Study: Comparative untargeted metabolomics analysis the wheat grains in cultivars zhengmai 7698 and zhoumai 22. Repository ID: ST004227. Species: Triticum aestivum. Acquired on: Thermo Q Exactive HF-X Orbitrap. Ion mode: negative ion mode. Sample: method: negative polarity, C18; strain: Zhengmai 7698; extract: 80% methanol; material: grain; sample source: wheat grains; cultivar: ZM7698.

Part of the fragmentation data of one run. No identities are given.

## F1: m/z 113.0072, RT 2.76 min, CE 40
68.9952	100
67.6724	92
69.2653	82
69.6688	82
71.0195	79

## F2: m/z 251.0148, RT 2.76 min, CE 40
218.8788	100
218.8525	82
183.0286	52
115.0039	42
59.0128	40
194.9270	39
194.2108	33

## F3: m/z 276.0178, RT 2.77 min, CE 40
186.0217	100
218.8156	68
248.0264	52
164.0320	34
232.0240	33
218.8415	27
103.9196	27
102.9483	20
229.8765	19
85.9160	13

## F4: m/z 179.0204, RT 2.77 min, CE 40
134.9869	100
179.0223	43
90.9970	39
136.0143	12
150.9533	10
92.9950	6
59.0125	5
71.0132	5
87.0083	4
122.9593	4

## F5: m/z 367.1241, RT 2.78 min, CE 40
214.7544	100
367.1257	17
300.9717	16
301.0082	15
348.9040	8
54.9300	8
229.9835	7
115.9956	7

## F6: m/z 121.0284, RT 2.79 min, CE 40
121.0284	100
98.9140	8
71.9653	6
75.9782	5

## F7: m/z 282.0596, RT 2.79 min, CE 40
150.0411	100
215.2469	73
117.0180	58
133.0158	26
112.0011	17
215.2211	16
73.0286	16
187.0092	11
202.0509	10
154.1142	8

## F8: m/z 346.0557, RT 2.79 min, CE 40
78.9580	100
346.0580	93
300.9775	44
96.9693	40
301.0105	25
185.9312	18

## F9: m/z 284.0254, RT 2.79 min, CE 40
256.0333	100
98.9564	37
114.9510	31
142.0515	30

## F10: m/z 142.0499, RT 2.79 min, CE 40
62.3983	100
91.5648	59
118.8747	58
106.3456	54
63.2649	53
82.5189	52

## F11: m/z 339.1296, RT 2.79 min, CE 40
339.1305	100
220.0335	52
59.0130	46
220.0594	28
89.0238	27
301.0034	19

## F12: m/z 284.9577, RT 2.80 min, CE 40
172.9549	100
216.9451	74
55.0627	71
141.9985	56
237.1633	56

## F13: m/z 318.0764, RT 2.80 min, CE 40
128.0358	100
300.9907	76
161.1604	35
116.9918	33

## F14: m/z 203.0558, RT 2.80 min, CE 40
192.9312	100
203.0559	54
75.0044	51
174.9193	48
131.0502	39
156.9563	39
182.9895	35
139.0021	30
184.9515	28

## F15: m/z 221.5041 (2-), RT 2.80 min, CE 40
216.7705	100
192.9282	77
174.9208	46
300.9889	29
59.0130	20
62.3800	20
75.0083	16
206.0242	16
202.9143	16
71.0134	16

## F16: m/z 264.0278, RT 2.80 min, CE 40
180.0677	100
125.0853	53
59.0555	42

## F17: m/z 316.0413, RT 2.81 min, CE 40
215.8315	100
300.9875	32
219.8470	24
248.0565	18
180.0662	17
203.8857	11
158.1830	10
206.8746	10
123.0136	9
66.8858	9

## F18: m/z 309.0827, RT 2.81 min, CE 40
217.1035	100
300.9875	24
309.0850	21
59.0130	19
146.0826	18
192.8290	12

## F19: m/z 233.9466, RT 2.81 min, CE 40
214.7528	100
101.9244	15
134.9009	9

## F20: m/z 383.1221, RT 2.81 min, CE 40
134.0477	100
383.1247	89
214.7632	60
180.0689	44
375.4314	42
281.8748	39
194.8173	39
300.9942	35

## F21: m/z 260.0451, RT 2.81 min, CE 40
180.0659	100
215.1351	58
119.0489	57
199.0065	48
79.9568	23
215.1094	18
93.0338	17
215.0027	16
221.8439	14
163.0409	13

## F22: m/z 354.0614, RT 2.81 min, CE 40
301.0080	100
300.9739	72
80.9647	57

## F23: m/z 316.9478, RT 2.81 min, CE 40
112.9846	100
300.9989	65
277.2927	21
104.1205	21
213.9722	21
253.0980	20
86.0681	18
108.0210	18

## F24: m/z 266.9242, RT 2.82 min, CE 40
135.0315	100
151.0261	58
198.9382	41
142.9464	39
114.9512	39
134.0477	37
96.9596	34
221.0659	33
139.0018	31
211.0896	26

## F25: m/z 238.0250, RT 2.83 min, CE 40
217.9337	100
180.0659	92
138.0562	42
238.0274	38
194.0836	37
122.0606	24
150.0566	24
163.0408	22
119.0503	18
205.7802	16

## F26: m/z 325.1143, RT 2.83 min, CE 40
216.9158	100
325.1162	73
216.9419	62
181.0728	52
300.9761	37
301.0106	27
260.8977	22
99.0452	21
128.0137	21

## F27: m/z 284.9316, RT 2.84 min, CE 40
215.3794	100
62.3970	19
172.9560	16
216.9462	12
53.8436	10
210.9700	10
256.4836	10
62.7862	9
50.8796	8

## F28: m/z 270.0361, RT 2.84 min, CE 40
202.0487	100
226.0059	28
270.0383	24
61.0437	20

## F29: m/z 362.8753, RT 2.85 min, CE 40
215.8446	100
300.9970	30
294.9761	14
295.1079	12
348.1064	10
63.9376	10

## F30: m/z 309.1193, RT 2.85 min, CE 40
216.8598	100
309.1212	73
216.8344	39
146.0822	38
300.9886	34
59.0130	21
270.8258	17
275.9808	15
67.8955	15
205.0555	15

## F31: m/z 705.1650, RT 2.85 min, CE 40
217.9863	100
300.9899	30
412.2462	15
162.0478	15
402.8030	13
227.1450	13
183.2174	12

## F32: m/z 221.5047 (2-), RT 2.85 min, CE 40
192.9280	100
174.9198	41
59.0127	32
206.0230	26
92.9952	22
158.9242	22
85.0288	19
101.0241	18
217.9726	16
75.0079	16

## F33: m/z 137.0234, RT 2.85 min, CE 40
62.3788	100
54.6217	60
56.9371	57

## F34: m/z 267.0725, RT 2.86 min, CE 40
135.0317	100
151.0258	59
135.0502	40
198.9385	39
158.8453	36
85.0294	33
221.0671	32
157.8503	31
163.0008	29

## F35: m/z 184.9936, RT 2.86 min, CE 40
117.0181	100
73.0282	32
156.9988	11
140.8987	7
57.9749	6
156.8940	6
99.0085	5
116.9285	4
156.9564	4
184.9951	3

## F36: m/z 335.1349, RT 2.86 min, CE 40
335.1344	100
300.9988	30
59.0130	28
113.0238	22
241.2222	20
198.9376	20

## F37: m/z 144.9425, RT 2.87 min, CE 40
62.3810	100
127.5599	79

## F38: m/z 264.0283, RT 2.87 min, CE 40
180.0683	100
216.7770	47
190.0206	35
171.0018	33

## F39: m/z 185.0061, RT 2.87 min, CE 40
117.0182	100
73.0283	30
156.9987	12
156.8939	8
57.9744	7
140.8990	6
131.0203	5
99.0083	5
116.9281	5
140.9612	4

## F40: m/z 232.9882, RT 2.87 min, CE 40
217.8674	100
145.0076	79
232.9909	79
188.9986	78
214.9137	68
164.9285	49
96.9694	18
100.9253	15
188.9439	14

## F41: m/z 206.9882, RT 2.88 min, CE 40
139.0001	100
162.9821	85
118.9918	54
206.9912	19
161.0446	13
75.0019	11
162.9249	8
162.9595	4
73.0289	4
92.9950	3

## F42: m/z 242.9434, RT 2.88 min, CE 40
174.9554	100
146.9601	67
216.9614	16
118.9645	16
216.9348	13
87.0080	8
199.2160	4
226.0578	3
117.0195	3
155.1515	3

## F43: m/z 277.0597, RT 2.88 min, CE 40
219.7270	100
238.6849	19
52.4239	19
62.3594	18
92.5483	18
225.6087	18
118.3593	17
91.9942	17

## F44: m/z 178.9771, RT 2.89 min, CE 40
134.9870	100
90.9969	39
178.9792	34
150.9531	11
136.0146	7
59.0126	6
92.9955	5
71.0133	4
122.9592	4
89.0239	4

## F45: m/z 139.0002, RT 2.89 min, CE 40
69.8453	100
118.2378	98
72.9430	85

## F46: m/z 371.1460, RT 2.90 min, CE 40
150.0568	100
214.8791	49
353.1393	46
214.8933	41
300.9807	41

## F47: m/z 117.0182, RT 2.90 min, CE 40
99.9252	100
84.9097	94
50.9906	88

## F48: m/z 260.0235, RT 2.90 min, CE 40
260.0270	100
180.0657	69
130.0881	47
217.8156	41
217.7888	40
119.0504	29
199.0082	25
230.0381	19
93.0335	16
223.8419	16

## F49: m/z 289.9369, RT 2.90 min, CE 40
217.0909	100
217.0644	92
261.8936	34
243.8815	27
144.8637	24

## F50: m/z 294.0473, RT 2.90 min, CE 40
294.0492	100
163.0863	83
69.9009	80
216.1207	80
216.1337	75

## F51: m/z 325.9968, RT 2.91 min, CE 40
300.9880	100
298.0068	78
279.9951	68
189.9967	41
251.9996	32
316.7051	27
103.9195	22

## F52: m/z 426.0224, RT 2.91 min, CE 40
220.0542	100
78.9587	65
426.0286	62
158.9259	43
300.9882	34
134.0477	32
158.8342	32
343.2258	26
395.7685	23
169.0096	22

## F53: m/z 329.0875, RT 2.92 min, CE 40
300.9969	100
61.9873	25
158.8531	19
59.0129	19
51.0073	15
59.9192	14

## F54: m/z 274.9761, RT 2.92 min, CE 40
215.0987	100
139.0019	32
206.9908	29
142.0933	8
123.8326	8

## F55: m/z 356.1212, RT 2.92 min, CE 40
300.9910	100
89.0237	78
173.1624	35
226.0113	34

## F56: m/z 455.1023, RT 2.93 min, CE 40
215.8542	100
301.0004	32
112.9853	20
310.9705	10
177.9167	10
80.9563	8

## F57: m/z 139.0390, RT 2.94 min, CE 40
62.3696	100
79.0623	73
51.7464	71
62.5162	65

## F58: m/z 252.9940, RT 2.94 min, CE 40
217.0341	100
120.9902	95
60.0060	87
118.0029	73

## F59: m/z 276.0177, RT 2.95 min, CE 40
215.2108	100
186.0214	63
248.0236	42
102.9481	19
181.8981	18
232.0290	10
103.9202	10
229.8773	9
130.0872	9
204.0315	8

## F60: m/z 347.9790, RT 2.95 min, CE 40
218.0783	100
300.9926	38
303.9912	28
251.9999	22
158.9190	18
178.1119	18
61.0604	17
124.8859	17
55.8957	16

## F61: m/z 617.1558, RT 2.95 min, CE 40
301.0026	100
300.9656	39
204.7860	35
65.9995	34
199.8901	32

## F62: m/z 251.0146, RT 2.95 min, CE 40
183.0284	100
217.1052	59
217.1280	49
59.0129	48
68.0471	42
121.0277	42

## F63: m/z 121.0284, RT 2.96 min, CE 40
121.0283	100
83.0148	6
71.8977	6
76.0708	5
89.9611	5
98.0422	5

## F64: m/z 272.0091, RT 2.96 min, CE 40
216.2482	100
216.2742	48
226.0045	32
243.8663	25
204.0912	19
95.9555	14

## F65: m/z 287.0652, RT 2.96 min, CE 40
214.1299	100
241.0864	41
214.1039	40
157.0785	19
219.0788	16
278.6958	10
182.9909	10

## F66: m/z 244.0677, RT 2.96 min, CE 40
216.0743	100
217.2545	61
244.0677	56
167.1582	45
112.1101	36

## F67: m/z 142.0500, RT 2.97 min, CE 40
109.1761	100
83.5744	94

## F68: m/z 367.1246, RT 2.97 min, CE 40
300.9937	100
367.1294	99
140.0594	42
55.0052	39

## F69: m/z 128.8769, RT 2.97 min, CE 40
82.7800	100
67.5869	97
77.6019	96
74.6688	96
123.0798	94
58.3819	85

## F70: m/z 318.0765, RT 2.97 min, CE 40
128.0340	100
221.5262	58
215.6520	37
294.2604	24
77.6226	21
65.2902	21
62.4064	21
98.3103	21
75.8630	20
62.7846	19

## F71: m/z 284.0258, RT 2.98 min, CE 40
219.9833	100
256.0329	67
142.9465	29
202.1627	26
98.9562	25
278.1176	21
101.8814	21
194.9831	20
125.1154	19

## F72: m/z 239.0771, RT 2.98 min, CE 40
102.9566	100
210.8961	68
57.9812	33

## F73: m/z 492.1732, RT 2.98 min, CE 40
213.7554	100
150.0560	40
300.9867	39
106.1196	24

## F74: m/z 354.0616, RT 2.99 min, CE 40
354.0667	100
301.0001	77
289.2234	53
103.0886	48
308.8230	48
252.8882	46

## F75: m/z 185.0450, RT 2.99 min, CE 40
117.0182	100
140.8990	78
156.8934	75
156.9562	52
140.9606	41
116.9286	41
73.0287	34
140.9447	33
141.0923	25
57.9748	20

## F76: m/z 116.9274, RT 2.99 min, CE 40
116.9275	100
62.3914	31
99.9261	30
83.3464	24

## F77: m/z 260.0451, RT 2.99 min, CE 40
215.2387	100
260.0490	45
130.0861	38
221.8442	21
223.8415	10
230.0381	10
215.9747	9
97.9174	9
215.2182	8
200.0626	8

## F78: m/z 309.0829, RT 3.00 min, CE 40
59.0130	100
309.0843	98
146.0827	76
215.8043	60
300.9992	52
164.9912	48
215.8527	48
300.9625	44

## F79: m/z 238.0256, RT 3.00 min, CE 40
180.0683	100
238.0274	51
125.9713	41
110.9386	40
174.0121	38
83.0227	37

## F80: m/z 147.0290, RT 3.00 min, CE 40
62.3702	100
59.3740	93
74.8987	91
90.8277	83
73.2138	80
76.9651	79
59.3476	78
74.9643	71

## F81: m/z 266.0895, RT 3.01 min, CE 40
134.0460	100
266.0902	65
150.0413	38
219.8450	36
216.9326	31
216.9588	22
237.9972	10
133.0159	10
130.0872	7
177.0721	6

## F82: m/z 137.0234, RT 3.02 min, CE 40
95.4605	100
62.4647	100
52.7157	97
90.0052	93
64.9331	88
59.0599	86
87.6179	86

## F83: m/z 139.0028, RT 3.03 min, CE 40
62.3680	100
69.2848	62
112.2289	61
106.3823	56
68.4784	55
54.1235	55
66.0578	54
130.3444	54
74.2144	52
69.0595	51

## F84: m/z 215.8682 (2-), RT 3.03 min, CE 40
125.8719	100
157.8637	57
221.5197	55
221.5424	24
341.2246	21
99.9252	19
61.9873	17
157.0345	16
141.5034	15
240.5198	15

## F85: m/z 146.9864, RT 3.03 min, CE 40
62.3585	100
110.8520	97
137.1108	90

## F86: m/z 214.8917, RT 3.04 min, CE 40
170.9034	100
126.9127	98
147.0306	78
147.0665	60
61.9877	49
142.9077	47
71.0130	35
195.0092	34

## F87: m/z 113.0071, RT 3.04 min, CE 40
68.4936	100
70.1086	95
87.3640	94
67.8631	91
56.7301	85

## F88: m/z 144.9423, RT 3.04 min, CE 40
122.8303	100
136.9056	94
57.0057	92
65.0739	89
77.8878	88
95.0198	86
96.9111	86
98.8629	85
98.0915	84
78.9943	79

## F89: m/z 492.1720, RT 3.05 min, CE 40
213.7585	100
300.9974	66
265.9940	31
98.9829	30
213.8051	29
213.8628	29
187.0962	29
169.9167	29
300.9202	28
151.1737	28

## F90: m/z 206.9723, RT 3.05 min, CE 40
162.9818	100
118.9918	62
206.9716	42
161.0447	15
75.0019	13
139.0018	6
73.0286	4
92.9951	3
192.0428	3
177.0201	2

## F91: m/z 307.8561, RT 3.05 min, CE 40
216.8521	100
87.0081	27
300.9767	26
301.0106	15
162.0990	14
206.1323	14
212.1672	11

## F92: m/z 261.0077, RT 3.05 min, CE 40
181.0515	100
214.9291	88
261.0101	74
216.8272	57
58.0015	45

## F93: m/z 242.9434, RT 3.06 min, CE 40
174.9554	100
146.9602	65
216.9530	25
118.9650	14
87.0080	4
197.1098	3
218.8488	3
213.1361	3

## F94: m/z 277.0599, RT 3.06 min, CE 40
219.1584	100
116.9040	15
72.9679	15
148.0049	15

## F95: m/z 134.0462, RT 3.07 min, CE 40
134.0471	100
62.3587	90
79.9725	84
108.6444	70
100.1470	64
57.4126	63

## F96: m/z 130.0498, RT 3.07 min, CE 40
56.1700	100
72.0690	91
118.4917	89
69.7556	88

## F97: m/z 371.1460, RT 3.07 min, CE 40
150.0552	100
353.1399	71
371.1515	69
300.9803	54
122.0609	30
220.0648	20
120.1564	19
301.0169	19
85.9186	19

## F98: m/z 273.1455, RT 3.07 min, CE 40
214.5720	100
227.0714	22
62.4108	16
214.5478	14
58.7669	9
139.1911	9
51.7229	8
58.1072	8
98.7107	7
85.6504	7

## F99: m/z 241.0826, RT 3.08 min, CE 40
150.9144	100
241.0827	87
173.0445	85
113.0239	43
212.9165	35
168.9263	31
172.9420	29
212.8954	24
194.9060	22
162.8928	17

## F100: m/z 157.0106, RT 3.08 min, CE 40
89.0232	100
157.0122	10
114.0306	6
96.9598	6
127.0037	6
128.9008	5
97.0038	5
129.0052	4
96.9689	4
113.0240	3

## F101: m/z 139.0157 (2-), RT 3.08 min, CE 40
217.2605	100
62.3746	21
255.8260	14
119.5555	13
165.9331	13
60.6457	12
62.5706	12
100.8319	12
52.9551	11

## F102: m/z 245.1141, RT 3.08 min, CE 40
218.1932	100
245.1172	46
218.2188	37
129.1030	34
141.8969	19

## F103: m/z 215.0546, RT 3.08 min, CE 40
170.9035	100
126.9128	94
147.0670	88
147.0305	74
142.9076	56
61.9876	44
59.0128	37
186.8992	33
87.0080	29
170.8869	27

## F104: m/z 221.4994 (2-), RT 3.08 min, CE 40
192.9283	100
174.9199	32
300.9904	21
71.0135	19
176.9361	17
217.9866	17
92.9957	15
59.0130	15
159.1199	14
206.0238	13

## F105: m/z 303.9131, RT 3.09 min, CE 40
215.8067	100
301.0001	25
215.7814	18
124.1235	13
223.2031	12
58.0406	11

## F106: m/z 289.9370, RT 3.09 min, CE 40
218.5047	100
261.8931	29
139.4908	20
126.5958	20
276.3469	19
146.7410	18
61.3154	18

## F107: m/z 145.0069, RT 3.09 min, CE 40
51.0730	100
57.7139	93
83.3566	83
58.5178	78

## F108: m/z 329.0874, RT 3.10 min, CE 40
198.9378	100
300.9857	78
61.9874	70
167.0360	46
89.0237	42

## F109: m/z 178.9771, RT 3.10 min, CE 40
134.9869	100
90.9969	43
178.9774	35
150.9530	10
59.0126	5
122.9584	4
89.0233	4
71.0128	3
92.9947	3
161.0450	2

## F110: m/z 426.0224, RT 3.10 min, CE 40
78.9583	100
300.9915	64
214.2725	59
134.0469	39
306.3428	38
95.9556	34
384.9351	34
137.9792	34
72.0092	30
117.9563	30

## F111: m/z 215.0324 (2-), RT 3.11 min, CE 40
147.0668	100
170.9032	91
126.9125	79
301.0015	74
142.9074	39
147.0299	37
62.4222	30
71.0131	27
62.4252	25
111.5491	24

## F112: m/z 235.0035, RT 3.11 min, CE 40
215.0568	100
130.9669	10
156.8972	10
170.9889	9

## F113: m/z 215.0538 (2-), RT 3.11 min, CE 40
219.1546	100
147.0655	89
170.9034	74
126.9125	73
147.0301	50
59.0130	34
142.9072	25
61.9876	24
300.9787	24
71.0128	22

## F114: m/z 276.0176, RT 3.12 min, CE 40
215.8875	100
186.0217	95
248.0222	51
102.9486	26
232.0305	18
230.0140	17
204.0339	14
229.8755	13
181.8982	11
130.0872	10

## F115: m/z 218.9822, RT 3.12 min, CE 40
217.1107	100
157.0762	99
89.0240	65
190.9894	62
217.0847	50
154.9477	41
218.9859	34
135.0066	32
172.9595	30
190.9349	28

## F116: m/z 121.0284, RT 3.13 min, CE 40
121.0283	100
62.3833	6
63.7432	5
59.9765	5

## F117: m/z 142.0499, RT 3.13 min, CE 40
62.4117	100
99.0906	59
81.5890	59
60.5887	54
54.4931	51
72.6043	47
80.2785	46
79.0453	44

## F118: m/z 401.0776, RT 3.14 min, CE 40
218.5981	100
218.6240	69
234.0944	29
57.5332	29
109.7343	27
